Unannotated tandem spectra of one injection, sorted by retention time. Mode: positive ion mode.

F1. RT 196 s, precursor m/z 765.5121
major (above 25% of base peak):
481.216, 645.376, 653.497, 705.438, 705.475, 765.521
moderate (5-25%):
327.218, 383.247, 421.220, 421.351, 481.235, 635.468, 655.509, 663.376, 705.363, 705.389, 727.508, 730.477
minor (below 5%):
309.211, 367.294, 401.258, 407.155

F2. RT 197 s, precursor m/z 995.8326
major (above 25% of base peak):
597.399, 651.532, 711.565, 995.826
moderate (5-25%):
219.173, 385.279, 399.286, 637.521, 651.374, 669.258, 711.459, 789.579, 875.609, 935.569, 935.618, 935.646, 935.683, 935.738, 959.738
minor (below 5%):
651.348, 651.427, 693.535, 711.486

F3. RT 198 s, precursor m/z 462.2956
major (above 25% of base peak):
237.163
moderate (5-25%):
135.079, 195.119, 207.102, 209.117, 324.989, 427.339, 429.096, 445.275, 462.294
minor (below 5%):
209.138, 445.119, 445.291

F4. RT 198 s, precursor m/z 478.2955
major (above 25% of base peak):
237.163, 327.250, 442.364, 460.382
moderate (5-25%):
88.115, 119.085, 131.088, 133.064, 136.075, 140.068, 164.069, 271.107

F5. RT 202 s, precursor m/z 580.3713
major (above 25% of base peak):
88.113, 102.130, 184.075, 195.033, 202.128, 219.170, 415.993, 477.916, 561.491, 580.365
moderate (5-25%):
116.968, 185.087, 518.229

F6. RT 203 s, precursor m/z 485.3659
major (above 25% of base peak):
268.306, 277.012, 324.231, 326.289, 432.226, 439.365, 468.206, 468.356
moderate (5-25%):
119.085, 146.079, 172.078, 172.978, 190.999, 214.994, 216.963, 260.962, 276.953, 323.227, 341.238, 342.235, 362.932, 364.968, 382.998, 383.259, 399.026, 423.399, 443.358, 449.382

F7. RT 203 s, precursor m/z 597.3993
major (above 25% of base peak):
219.174, 597.396
moderate (5-25%):
580.367
minor (below 5%):
203.141

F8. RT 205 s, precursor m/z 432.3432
major (above 25% of base peak):
166.052, 415.210, 415.255
moderate (5-25%):
107.089, 119.089, 133.094, 138.054
minor (below 5%):
119.101

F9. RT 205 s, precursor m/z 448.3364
major (above 25% of base peak):
412.321, 430.334
moderate (5-25%):
149.047, 156.142, 239.868, 355.064, 371.115

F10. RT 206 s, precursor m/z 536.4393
major (above 25% of base peak):
460.374, 478.388, 536.442
moderate (5-25%):
59.063, 281.051, 299.063, 415.036, 519.136, 519.421
minor (below 5%):
140.073, 237.164, 415.954, 431.347, 442.367, 449.353, 460.425, 476.139, 503.101

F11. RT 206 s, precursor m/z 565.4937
major (above 25% of base peak):
460.375, 478.387, 565.492
moderate (5-25%):
88.111, 401.183, 442.368, 461.108
minor (below 5%):
59.061, 140.067, 173.080, 460.403, 463.153, 485.217, 548.348

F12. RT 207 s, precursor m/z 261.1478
major (above 25% of base peak):
98.977, 116.986, 159.029
moderate (5-25%):
99.978, 140.007, 158.997
minor (below 5%):
160.000

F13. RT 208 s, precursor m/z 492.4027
major (above 25% of base peak):
102.128, 363.173, 419.233, 475.297, 492.396
moderate (5-25%):
251.049, 307.104, 307.121, 325.215, 340.991
minor (below 5%):
60.083, 83.083, 175.108, 251.059, 419.204, 475.326

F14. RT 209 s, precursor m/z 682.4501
major (above 25% of base peak):
119.085, 133.065, 237.163, 531.266, 665.346
moderate (5-25%):
59.070, 119.092, 235.155, 243.099, 261.110, 279.119, 397.207, 429.191, 441.183, 608.260, 637.297, 637.347, 665.374
minor (below 5%):
411.176, 622.384

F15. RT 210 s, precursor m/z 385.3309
major (above 25% of base peak):
385.335
moderate (5-25%):
59.061, 176.936
minor (below 5%):
125.075

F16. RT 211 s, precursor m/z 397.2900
major (above 25% of base peak):
150.028, 173.040, 285.163, 337.246, 380.217, 397.287
moderate (5-25%):
113.142, 119.086, 149.023, 155.039, 216.946, 256.969
minor (below 5%):
155.030

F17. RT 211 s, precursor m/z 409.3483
major (above 25% of base peak):
149.024, 150.028, 392.285, 409.352
moderate (5-25%):
167.034, 168.035, 280.163
minor (below 5%):
57.070, 71.086, 113.134, 143.090, 262.146, 279.150, 279.164, 349.230

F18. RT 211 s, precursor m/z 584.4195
major (above 25% of base peak):
584.426
moderate (5-25%):
194.108, 394.775, 492.359
minor (below 5%):
147.116

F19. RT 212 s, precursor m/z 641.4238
major (above 25% of base peak):
219.173, 581.271, 641.423
moderate (5-25%):
111.090, 235.143, 250.186, 448.376, 624.409
minor (below 5%):
59.063, 161.134, 373.150

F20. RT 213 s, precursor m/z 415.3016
major (above 25% of base peak):
189.011, 234.915, 256.970, 303.099, 397.293, 398.230

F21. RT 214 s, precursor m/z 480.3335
major (above 25% of base peak):
88.114, 480.334
moderate (5-25%):
89.116, 127.072, 149.046, 207.030, 223.054, 223.066, 258.125, 280.195, 281.057, 297.077, 299.055, 355.073, 371.092, 372.961, 436.283, 445.361, 450.289, 451.293, 463.406
minor (below 5%):
267.006, 281.207, 301.176, 331.202, 331.214, 407.239, 463.369

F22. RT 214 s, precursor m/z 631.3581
major (above 25% of base peak):
219.173, 631.362
moderate (5-25%):
268.990, 343.011, 355.071, 356.066, 357.071, 358.072, 371.102, 372.114, 373.109, 374.105, 413.265, 446.122, 448.127, 457.280, 513.193, 571.409, 595.381, 614.171
minor (below 5%):
59.062, 223.056, 224.061, 299.149, 302.067, 372.092, 373.092, 510.923

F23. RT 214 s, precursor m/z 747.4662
major (above 25% of base peak):
276.099, 506.192, 562.256, 618.317, 674.379, 747.462
moderate (5-25%):
163.115, 294.105, 400.149, 456.211, 600.315, 685.379, 687.396, 730.314, 730.459
minor (below 5%):
219.171, 382.141, 438.197, 488.164, 519.194, 600.296, 623.316, 643.336, 687.328, 687.356, 730.432, 730.490

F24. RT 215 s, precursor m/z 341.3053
major (above 25% of base peak):
341.302
moderate (5-25%):
57.073, 71.087, 152.063, 228.084
minor (below 5%):
83.084, 91.059, 95.084, 98.980, 153.075, 158.900, 160.995, 167.090, 182.074, 215.023, 229.044, 229.054, 247.055, 251.046, 265.064, 280.982, 306.179

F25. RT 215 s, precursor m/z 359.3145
major (above 25% of base peak):
267.270, 341.304, 342.093
moderate (5-25%):
136.929, 165.069, 196.954, 238.994, 298.957, 299.094
minor (below 5%):
57.076

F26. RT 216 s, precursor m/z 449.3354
major (above 25% of base peak):
59.063, 449.338
moderate (5-25%):
279.233, 297.232
minor (below 5%):
153.126, 222.886, 238.945, 300.958

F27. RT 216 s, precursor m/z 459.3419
major (above 25% of base peak):
459.344
moderate (5-25%):
256.967
minor (below 5%):
69.048, 71.086, 321.213, 354.977, 371.186

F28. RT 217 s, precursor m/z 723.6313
major (above 25% of base peak):
365.324
moderate (5-25%):
413.259, 414.267, 723.624
minor (below 5%):
364.328, 383.337, 413.281, 663.386

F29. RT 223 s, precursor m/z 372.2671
major (above 25% of base peak):
220.125, 235.148, 355.107, 372.271
moderate (5-25%):
119.086, 319.148, 355.226
minor (below 5%):
73.030, 88.089, 311.302, 327.202, 355.186

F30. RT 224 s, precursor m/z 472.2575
major (above 25% of base peak):
338.198, 454.246, 472.259
moderate (5-25%):
145.975, 169.978, 205.994, 285.274, 338.230, 341.309, 430.235
minor (below 5%):
341.287

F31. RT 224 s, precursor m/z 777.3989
major (above 25% of base peak):
704.305, 704.328, 760.379
moderate (5-25%):
163.111, 268.007, 355.071, 413.264, 486.135, 542.207, 592.180, 597.918, 648.228, 648.249
minor (below 5%):
219.183, 223.049, 266.998, 279.103, 413.256, 648.276

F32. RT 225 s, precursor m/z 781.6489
major (above 25% of base peak):
381.295, 423.346
moderate (5-25%):
184.069, 373.330, 423.275, 423.319
minor (below 5%):
719.542

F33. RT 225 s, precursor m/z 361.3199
major (above 25% of base peak):
163.078, 164.080, 240.985, 240.994, 258.986, 259.002, 301.028, 301.049, 320.293, 361.317
moderate (5-25%):
136.938, 344.152
minor (below 5%):
98.975

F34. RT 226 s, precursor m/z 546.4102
major (above 25% of base peak):
165.091, 546.412
moderate (5-25%):
323.225, 341.241, 429.369, 486.257
minor (below 5%):
83.090, 151.072, 279.973, 413.285, 427.305, 429.352, 429.380, 512.350, 529.370

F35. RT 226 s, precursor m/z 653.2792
major (above 25% of base peak):
541.158, 597.213, 636.309, 653.270, 653.286
moderate (5-25%):
329.099, 409.054, 597.240
minor (below 5%):
531.216

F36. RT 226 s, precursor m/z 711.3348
major (above 25% of base peak):
711.341
moderate (5-25%):
59.063, 547.192
minor (below 5%):
538.028

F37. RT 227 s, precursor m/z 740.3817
major (above 25% of base peak):
381.296, 740.372
moderate (5-25%):
88.113, 365.326, 382.299, 413.262
minor (below 5%):
382.292, 382.319

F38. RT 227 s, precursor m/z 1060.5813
major (above 25% of base peak):
653.278, 670.310, 1060.582
moderate (5-25%):
391.282, 597.221
minor (below 5%):
391.314, 429.373, 670.282, 998.534, 998.657, 1042.595

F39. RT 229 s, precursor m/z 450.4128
major (above 25% of base peak):
59.063, 347.317, 433.388, 450.412
moderate (5-25%):
60.066, 89.061, 133.085, 149.023, 151.098, 266.998, 341.058, 415.359, 432.385
minor (below 5%):
57.075, 60.084, 119.089, 241.246, 281.050, 387.359, 391.287, 415.278, 433.355

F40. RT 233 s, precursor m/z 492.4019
major (above 25% of base peak):
102.129, 307.109, 419.236, 475.298
moderate (5-25%):
251.048, 363.167, 369.026
minor (below 5%):
60.082, 363.190

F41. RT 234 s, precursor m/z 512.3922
major (above 25% of base peak):
379.357, 421.364, 449.360, 467.370, 477.354, 495.362, 512.395
moderate (5-25%):
113.060, 121.101, 155.072, 305.321, 315.302, 317.328, 323.331, 327.199, 333.314, 335.330, 351.330, 361.310, 363.325, 375.318, 381.333, 389.341, 407.279, 407.348, 417.334, 431.361, 433.370

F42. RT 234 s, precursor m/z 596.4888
major (above 25% of base peak):
279.233, 543.472, 561.485, 579.260, 579.492, 596.492
moderate (5-25%):
88.116, 102.129, 133.062, 223.058, 235.204, 251.155, 263.234, 525.466, 543.498, 561.365, 579.291, 579.355, 579.465
minor (below 5%):
102.133, 145.101, 187.152, 263.242, 279.117, 280.231, 307.265, 419.391, 523.199

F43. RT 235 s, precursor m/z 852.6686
major (above 25% of base peak):
403.356, 427.362, 445.370, 462.389, 852.660
moderate (5-25%):
167.070, 184.071, 355.066, 399.358, 444.388, 792.385, 792.454, 834.558
minor (below 5%):
177.089, 194.113, 356.068, 371.101, 414.266, 429.086

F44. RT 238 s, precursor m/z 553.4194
major (above 25% of base peak):
489.471, 493.241, 553.418
moderate (5-25%):
59.062, 118.087, 169.077, 215.179, 299.133, 335.190, 377.223, 431.286, 451.124, 473.331, 490.994, 493.189, 493.336, 499.454, 511.251, 511.344, 517.464, 535.487, 536.376
minor (below 5%):
59.068, 119.088, 377.211, 389.243, 536.430

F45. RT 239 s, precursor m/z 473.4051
major (above 25% of base peak):
413.262, 473.408
moderate (5-25%):
176.104, 301.139, 413.296, 455.406
minor (below 5%):
164.109, 166.083, 174.088, 178.083, 191.115, 205.129, 385.168, 414.253, 444.372, 444.391

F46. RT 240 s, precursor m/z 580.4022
major (above 25% of base peak):
119.087, 563.369, 580.399
moderate (5-25%):
184.070, 184.085, 443.285, 545.292, 562.480
minor (below 5%):
91.054, 279.171, 395.292

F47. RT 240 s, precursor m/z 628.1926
major (above 25% of base peak):
223.063, 355.068, 371.100, 445.120, 628.193
moderate (5-25%):
266.997, 281.049, 297.082, 299.060, 341.016, 429.086, 593.158
minor (below 5%):
73.049, 207.032, 225.045, 241.077, 268.979, 285.008, 359.031, 611.165

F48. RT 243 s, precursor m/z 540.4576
major (above 25% of base peak):
102.129, 225.067, 540.460
moderate (5-25%):
89.064, 133.090, 253.107, 297.080, 299.080, 301.058, 327.199, 411.941, 523.117, 523.371, 523.438
minor (below 5%):
60.083, 88.112, 207.026, 223.059, 223.070, 224.062, 239.147, 281.050, 283.049, 523.410

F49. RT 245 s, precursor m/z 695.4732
major (above 25% of base peak):
219.174, 580.539, 678.452, 695.471
moderate (5-25%):
242.114, 460.289, 597.418, 622.395, 635.364
minor (below 5%):
404.206, 579.530

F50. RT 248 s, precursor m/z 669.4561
major (above 25% of base peak):
219.174, 669.458
moderate (5-25%):
119.085, 237.162, 238.168, 279.093, 414.201, 415.211, 416.214, 596.368, 652.368
minor (below 5%):
120.087, 203.144

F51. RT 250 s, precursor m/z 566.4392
major (above 25% of base peak):
369.350, 566.441
moderate (5-25%):
88.113
minor (below 5%):
147.117, 161.136, 203.184, 215.177, 219.181, 287.267, 477.326, 548.376

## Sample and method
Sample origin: Homo sapiens
Material: plasma
Time: visit 3
Clinical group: metabolic syndrome
Data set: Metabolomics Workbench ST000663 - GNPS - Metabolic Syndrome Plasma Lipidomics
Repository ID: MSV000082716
